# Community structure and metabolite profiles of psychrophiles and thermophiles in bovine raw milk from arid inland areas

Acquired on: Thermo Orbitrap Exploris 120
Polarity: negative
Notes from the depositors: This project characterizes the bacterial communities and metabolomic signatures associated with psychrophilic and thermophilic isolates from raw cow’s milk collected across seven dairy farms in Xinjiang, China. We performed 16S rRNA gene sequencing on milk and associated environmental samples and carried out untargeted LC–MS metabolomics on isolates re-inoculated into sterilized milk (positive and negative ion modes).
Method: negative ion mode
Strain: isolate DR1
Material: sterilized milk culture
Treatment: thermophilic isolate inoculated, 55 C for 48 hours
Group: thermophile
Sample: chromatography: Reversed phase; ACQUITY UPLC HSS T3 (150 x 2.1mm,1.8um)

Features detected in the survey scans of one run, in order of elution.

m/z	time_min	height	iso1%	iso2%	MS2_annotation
272.063	0.81	3.9e5	-	-
299.099	0.81	3.8e5	15	-
283.079	0.81	2.7e5	-	-
455.103	0.82	9.1e5	18	5
157.037	0.82	5.0e5	-	-	C4H5N4O3-
112.986	0.83	8.2e6	3	-
297.120	0.83	1.3e6	-	-	C11H21O9-
117.056	0.83	5.0e5	-	-	C5H9O3-
353.110	0.83	3.3e5	14	-
143.035	0.83	1.2e6	-	-
302.089	0.83	6.6e5	-	-
149.046	0.83	5.9e5	7	-
269.088	0.83	3.7e5	10	-
523.091	0.83	3.1e5	21	-
122.025	0.83	3.1e5	-	-
306.920	0.85	2.8e5	-	-
626.877	0.85	1.3e6	11	5
762.852	0.85	5.2e5	13	6
830.840	0.85	3.3e5	16	-
530.894	0.85	3.3e5	-	-
316.949	0.86	1.0e7	6	-
520.912	0.86	3.4e6	10	-
558.889	0.86	1.9e6	9	-
492.917	0.86	9.2e5	-	-
694.864	0.86	7.3e5	16	7
724.875	0.86	3.5e5	14	-
598.882	0.86	3.3e5	12	-
248.961	0.86	9.9e6	5	2
384.936	0.86	7.0e6	7	3
452.924	0.86	4.9e6	9	3
180.973	0.86	3.4e6	4	2
424.929	0.86	1.9e6	9	-
588.900	0.86	1.9e6	11	4
490.901	0.86	1.7e6	9	-
422.913	0.86	1.1e6	-	-
656.887	0.86	7.4e5	14	5
356.941	0.87	2.3e6	7	-
354.925	0.87	9.3e5	-	-
220.966	0.87	8.3e5	-	-
196.997	0.87	6.6e5	-	-
196.000	0.87	3.3e5	-	-
154.991	0.87	3.1e5	-	-
112.986	0.87	2.4e7	2	-
134.048	0.87	1.4e6	6	-	C5H5N5 [M-H]-
243.063	0.87	8.0e5	9	-
111.020	0.87	3.1e5	-	-
288.954	0.88	2.2e6	5	2
182.046	0.88	1.1e6	8	-
468.898	0.88	1.0e6	9	10
536.886	0.88	7.6e5	-	-
604.874	0.88	4.4e5	-	-
400.910	0.89	9.8e5	7	7
332.923	0.89	9.3e5	6	10
574.863	0.89	5.6e5	-	-
372.915	0.89	4.0e5	-	-
642.850	0.89	3.8e5	-	-
506.875	0.89	4.7e5	-	-
440.903	0.89	4.4e5	7	-
264.935	0.90	4.9e5	-	-
101.025	0.90	4.1e5	-	-
286.938	0.90	3.8e5	-	-
438.887	0.90	3.0e5	12	-
304.928	0.90	2.8e5	-	-
113.025	0.91	5.9e5	-	-
101.025	0.92	4.4e5	-	-
128.960	0.92	4.3e5	-	-
215.033	0.95	4.3e5	-	-
272.884	1.09	2.9e5	-	-
243.063	1.13	1.8e6	9	2
134.048	1.13	1.6e6	6	-	C5H4N5-
279.040	1.13	7.2e5	10	32
306.059	1.13	6.3e5	10	2
289.069	1.13	4.2e5	9	-
297.120	1.13	4.1e5	12	3
417.116	1.13	3.9e5	16	4
266.090	1.13	3.0e5	9	-
227.068	1.13	2.6e5	9	-
241.084	1.14	6.0e5	11	3
287.090	1.14	5.6e5	11	2
277.061	1.14	3.3e5	11	34
116.929	1.16	8.6e5	-	-
129.056	1.19	4.1e5	-	-	C6H9O3-
292.105	1.20	4.7e6	12	2
282.076	1.20	9.5e5	11	34
309.095	1.20	3.2e5	12	3
112.986	1.20	3.8e5	-	-
116.929	1.23	9.3e5	-	-
129.056	1.29	7.5e5	7	1	C6H9O3-
116.929	1.31	1.0e6	-	-
116.929	1.34	1.1e6	-	-
116.929	1.45	1.2e6	-	-
116.929	1.59	1.3e6	-	-
272.884	1.71	5.7e5	-	-
198.033	1.73	2.7e6	10	34	C9H9ClNO2-
173.046	1.73	2.7e6	8	-	C7H9O5-
191.057	1.74	3.5e5	-	-	C7H11O6-
194.906	1.77	4.3e6	-	-
195.906	1.80	7.1e5	-	-
116.929	1.99	1.5e6	-	-
296.092	1.99	2.3e6	12	33
360.040	1.99	3.9e5	20	-
306.120	2.00	6.2e6	14	2
116.929	2.11	1.1e6	-	-
116.929	2.50	9.1e5	-	-
174.957	3.12	8.3e5	-	-	CH3O8S-
356.100	3.58	6.4e5	17	3	HMBOA + O-Hex, C15H19NO9 [M-H]-
563.143	3.61	2.2e6	29	7	Isoschaftoside, C26H28O14 [M-H]-
502.158	3.64	4.4e5	24	6
607.169	3.88	4.3e5	34	9
158.979	3.88	2.9e5	-	-
431.100	3.91	4.7e5	26	5
461.111	3.96	3.7e5	23	6	C22H21O11-
355.225	3.97	3.7e5	19	3
259.956	4.06	6.0e5	5	17
327.219	4.21	2.2e6	20	2
242.177	4.22	4.2e5	17	-
409.025	4.27	3.5e5	19	4
329.234	4.35	8.4e5	19	3
325.203	4.39	3.0e5	20	-
327.219	4.42	3.0e5	20	-
164.036	4.43	1.7e6	9	1	C8H6NO3-
149.012	4.43	2.8e5	7	-
333.051	4.48	4.7e5	19	-
287.045	4.48	4.1e5	-	-
251.097	4.52	3.9e5	12	5
138.020	4.55	4.0e5	7	-
116.929	4.60	2.1e6	-	-
117.929	4.71	2.9e5	-	-
293.177	4.72	4.9e6	19	2	C17H25O4-
255.073	4.72	1.6e6	-	-
393.102	4.72	6.7e5	24	5
236.106	4.72	3.5e5	12	-
308.993	4.79	4.7e5	-	-
100.934	4.81	3.2e5	-	-
285.208	4.83	3.2e5	15	-
525.142	4.84	2.7e5	31	8
117.929	4.84	2.9e5	-	-
100.934	4.86	3.5e5	-	-
412.968	4.91	6.6e5	8	-
368.978	4.91	3.3e5	8	-
329.068	4.92	5.8e5	20	4
100.934	4.93	4.0e5	-	-
100.934	4.95	3.9e5	-	-
100.934	4.97	4.2e5	-	-
350.898	5.03	4.7e5	14	45
348.901	5.03	3.4e5	15	-
117.929	5.04	3.0e5	-	-
100.934	5.09	5.3e5	-	-
239.130	5.14	7.4e5	15	1
100.934	5.15	6.2e5	-	-
305.083	5.23	2.8e5	25	-
311.224	5.25	4.6e5	21	-	C18H31O4-
117.929	5.30	3.1e5	-	-
297.154	5.33	9.4e5	16	4
316.891	5.33	2.9e5	25	13
265.149	5.34	5.4e6	12	5
667.289	5.34	3.0e5	39	25
338.198	5.34	2.9e5	22	-
116.929	5.35	2.8e6	-	-
221.122	5.35	5.9e5	7	-
117.929	5.35	3.2e5	-	-
206.156	5.35	2.6e5	15	-
272.972	5.36	3.8e5	-	-
117.929	5.37	3.1e5	-	-
117.929	5.41	3.1e5	-	-
343.083	5.42	3.6e5	19	-	C18H15O7-
117.929	5.46	3.1e5	-	-
239.060	5.48	2.7e6	-	-
223.029	5.48	1.1e6	-	-
240.060	5.48	3.7e5	10	8
241.057	5.48	3.0e5	-	-
117.929	5.50	2.9e5	-	-
253.051	5.50	7.8e5	18	-
313.073	5.50	4.7e5	20	-	C17H13O6-
311.170	5.52	3.2e6	20	5
351.222	5.55	4.3e5	20	5
309.175	5.56	2.8e6	15	2
447.085	5.57	3.3e5	18	7
117.929	5.57	3.1e5	-	-
395.062	5.58	5.0e5	-	-
597.179	5.60	2.7e5	37	9
422.081	5.61	2.8e5	-	-
117.929	5.61	2.9e5	-	-
269.213	5.66	3.9e5	19	-
353.201	5.68	2.1e6	18	4
117.929	5.69	2.7e5	-	-
293.213	5.69	3.8e5	22	-	C18H29O3-
511.098	5.70	4.8e5	18	-
325.185	5.71	4.2e6	19	5
169.835	5.72	2.9e5	-	-
293.180	5.73	2.9e6	17	4
695.320	5.73	3.4e5	52	25
313.239	5.75	3.8e5	22	-
397.228	5.75	1.2e6	22	3
421.228	5.77	5.4e5	21	-	C20H37O7S-
117.929	5.78	3.3e5	-	-
437.242	5.79	3.7e5	24	-
420.252	5.79	2.1e6	24	3
374.246	5.79	8.7e5	25	2
492.182	5.79	5.2e5	37	9
575.111	5.79	3.8e5	23	-
410.223	5.79	2.8e5	25	41
100.934	5.80	1.8e6	-	-
441.254	5.80	7.0e5	23	5
485.284	5.85	5.9e6	33	6
887.423	5.85	6.1e5	65	37
585.210	5.85	3.0e5	36	-
459.204	5.85	1.2e6	28	5
515.087	5.85	8.1e5	-	-
517.084	5.86	4.6e5	34	-
516.087	5.87	3.2e5	-	-
639.123	5.88	3.1e5	24	-
339.201	5.91	3.9e6	21	4
371.067	5.93	3.7e5	32	18
271.229	5.93	3.1e5	-	-	C16H31O3-
599.323	5.94	4.0e5	30	-	LPI 18:0, C27H53O12P [M-H]-
332.245	5.94	3.1e5	23	-
337.207	5.97	1.6e6	18	2
459.204	5.97	3.0e5	25	-
491.268	5.98	5.2e5	27	-
537.274	5.98	2.5e5	31	-
519.068	5.99	3.9e5	-	-
352.144	5.99	3.8e5	22	36
437.109	6.00	3.3e6	-	-
639.123	6.00	2.7e5	29	-
498.077	6.00	4.9e5	-	-
440.107	6.01	4.4e5	-	-
524.095	6.03	4.6e5	-	-
117.929	6.03	2.7e5	-	-
339.167	6.05	5.2e5	20	-
517.127	6.06	1.7e6	-	-
473.284	6.06	3.5e6	31	6
875.424	6.06	6.2e5	66	35
703.136	6.07	3.1e5	25	-
617.158	6.07	3.8e5	22	-
295.229	6.09	1.4e6	23	3
381.233	6.09	1.2e6	19	-
332.282	6.09	2.8e5	25	-
439.106	6.10	1.6e6	-	-
497.076	6.11	1.4e6	-	-
465.129	6.11	6.9e5	-	-
466.125	6.11	3.6e5	-	-
518.130	6.11	3.2e5	12	-
767.150	6.12	3.3e5	-	-
581.140	6.13	4.8e6	21	3
464.128	6.13	2.2e6	-	-
134.895	6.14	3.0e6	-	-
681.170	6.14	4.8e5	25	-
160.936	6.15	2.7e5	-	-
438.110	6.15	9.8e5	-	-
425.259	6.16	7.0e5	25	-
533.122	6.17	1.7e6	19	3
882.480	6.17	3.4e5	53	16
269.213	6.17	3.0e5	22	-
872.451	6.17	3.1e6	55	44
313.079	6.18	8.9e6	21	14
297.048	6.18	9.8e5	-	-
831.161	6.19	3.9e5	29	-
745.183	6.19	4.9e5	33	-
645.153	6.20	7.4e6	23	4
100.934	6.20	1.6e6	-	-
717.084	6.20	3.2e5	36	-
635.124	6.20	2.6e5	-	-
469.285	6.21	3.7e5	25	-
117.929	6.21	3.1e5	-	-
499.073	6.22	7.1e5	-	-
295.141	6.22	5.0e6	13	6
249.135	6.23	2.2e6	8	6
895.173	6.23	4.3e5	27	-
597.135	6.23	4.0e6	21	3
809.195	6.25	4.7e5	30	-
809.091	6.25	3.7e5	37	-
709.165	6.25	7.9e6	26	4
483.207	6.25	1.0e6	22	-
781.096	6.25	3.9e5	35	-
100.934	6.26	1.6e6	-	-
959.186	6.27	3.0e5	30	-
293.213	6.27	6.0e5	20	-
117.929	6.27	3.1e5	-	-
661.148	6.28	4.8e6	25	4
401.132	6.28	8.9e5	-	-
678.138	6.28	3.7e5	18	-
873.208	6.29	3.9e5	38	-
100.934	6.29	1.6e6	-	-
144.924	6.29	7.6e5	-	-
666.062	6.29	4.2e5	48	-
873.103	6.30	6.6e5	35	14
845.108	6.30	4.3e5	42	13
773.178	6.30	6.4e6	29	5
763.149	6.30	2.9e5	27	35
402.133	6.31	2.6e5	-	-
937.219	6.32	3.3e5	-	-
947.469	6.33	2.6e5	77	19
920.451	6.33	5.1e6	58	46
725.160	6.33	3.1e6	29	6
930.480	6.33	8.0e5	64	17
742.150	6.33	2.7e5	36	-
447.138	6.34	2.9e6	34	18
937.116	6.34	6.7e5	48	13
827.161	6.34	2.7e5	-	-
909.121	6.34	4.0e5	36	-
797.242	6.37	7.1e5	52	19
843.247	6.37	4.6e5	57	20
535.134	6.37	4.2e5	22	-
789.173	6.37	2.4e6	36	-
561.157	6.37	4.7e5	38	-
973.134	6.38	3.4e5	38	-
853.185	6.40	1.8e6	39	-
599.147	6.41	5.6e5	24	-
581.015	6.41	4.2e5	15	62
223.029	6.42	5.3e5	-	-
529.644	6.43	4.7e6	13	15
917.198	6.43	1.5e6	-	-
499.646	6.43	1.4e6	15	18
527.649	6.43	1.1e6	13	-
469.648	6.43	7.8e5	13	15
937.219	6.43	3.7e5	35	-
497.651	6.43	3.5e5	-	-
507.105	6.44	7.1e5	-	-
327.113	6.44	5.7e5	-	-
221.155	6.45	7.0e5	17	-
663.160	6.45	5.7e5	24	-
297.244	6.46	2.6e6	20	3
981.210	6.46	8.5e5	-	-
645.029	6.46	7.4e5	21	59
837.190	6.47	5.8e6	30	5
299.203	6.47	3.3e5	22	-
564.346	6.47	2.9e5	-	-
789.173	6.48	1.4e6	-	-
727.172	6.49	4.5e5	23	-
100.135	6.49	2.6e5	-	-
901.203	6.50	6.0e6	32	6
709.042	6.50	4.5e5	22	63
965.215	6.52	6.3e6	34	6
233.155	6.52	1.8e6	16	-
853.185	6.52	1.5e6	-	-
791.184	6.52	3.5e5	30	-
955.186	6.52	2.7e5	31	32
269.213	6.52	2.9e5	19	-
100.934	6.53	1.0e6	-	-
247.171	6.53	6.2e5	25	-
855.195	6.54	3.3e5	31	-
917.198	6.54	1.5e6	47	-
271.229	6.54	3.0e5	-	-
223.029	6.56	4.2e5	-	-
373.046	6.56	2.9e5	30	-
233.989	6.57	1.1e6	12	62
919.204	6.57	2.8e5	31	-
981.210	6.57	1.6e6	40	-
199.171	6.57	8.1e5	16	-
663.160	6.57	2.8e5	20	-
457.213	6.57	4.3e6	32	11
393.196	6.57	3.7e6	28	10
447.184	6.57	3.3e6	28	42
474.203	6.57	2.3e6	32	12
411.207	6.57	1.2e6	31	12
471.174	6.57	6.7e5	34	21
629.284	6.57	4.6e5	41	-
529.144	6.57	3.5e5	47	28
419.052	6.57	3.2e5	25	26
353.213	6.58	1.9e6	25	3
269.249	6.60	2.7e5	24	-
727.172	6.60	2.6e5	25	-
295.229	6.60	2.4e6	20	2
371.067	6.60	6.3e5	30	19
134.895	6.62	4.8e6	-	-
791.184	6.63	3.3e5	32	-
855.197	6.65	3.5e5	29	-
919.209	6.66	3.6e5	28	-
443.248	6.67	4.2e5	30	-
132.901	6.68	2.7e5	-	-
136.892	6.69	1.6e6	-	-
299.260	6.69	9.9e5	20	-
983.221	6.69	2.7e5	31	-
135.895	6.70	5.6e5	-	-
403.308	6.71	5.8e5	30	-
165.041	6.71	1.4e7	4	7
166.041	6.71	1.4e6	8	-
387.098	6.71	8.8e5	29	18
433.104	6.71	8.6e5	32	20
618.443	6.71	4.5e5	25	-
423.075	6.71	3.9e5	31	47
477.363	6.72	5.5e6	30	4
149.010	6.72	1.1e6	-	-
269.213	6.72	3.1e5	-	-
465.306	6.73	3.6e6	33	4
647.434	6.73	6.1e5	46	-
619.423	6.73	5.4e5	-	-
653.423	6.73	4.1e5	39	-
475.348	6.74	8.9e5	25	-
604.428	6.74	6.3e5	37	-
562.417	6.74	5.3e5	32	-
425.198	6.74	2.7e5	-	-
857.679	6.75	1.7e6	-	-	SM 42:2;O2, C47H93N2O6P [M+HCOO]-
205.160	6.75	6.3e5	-	-
717.530	6.76	3.9e5	-	-
394.264	6.76	2.8e5	-	-
680.444	6.76	8.8e5	44	-
655.391	6.76	2.7e5	-	-
369.160	6.77	3.8e6	26	-
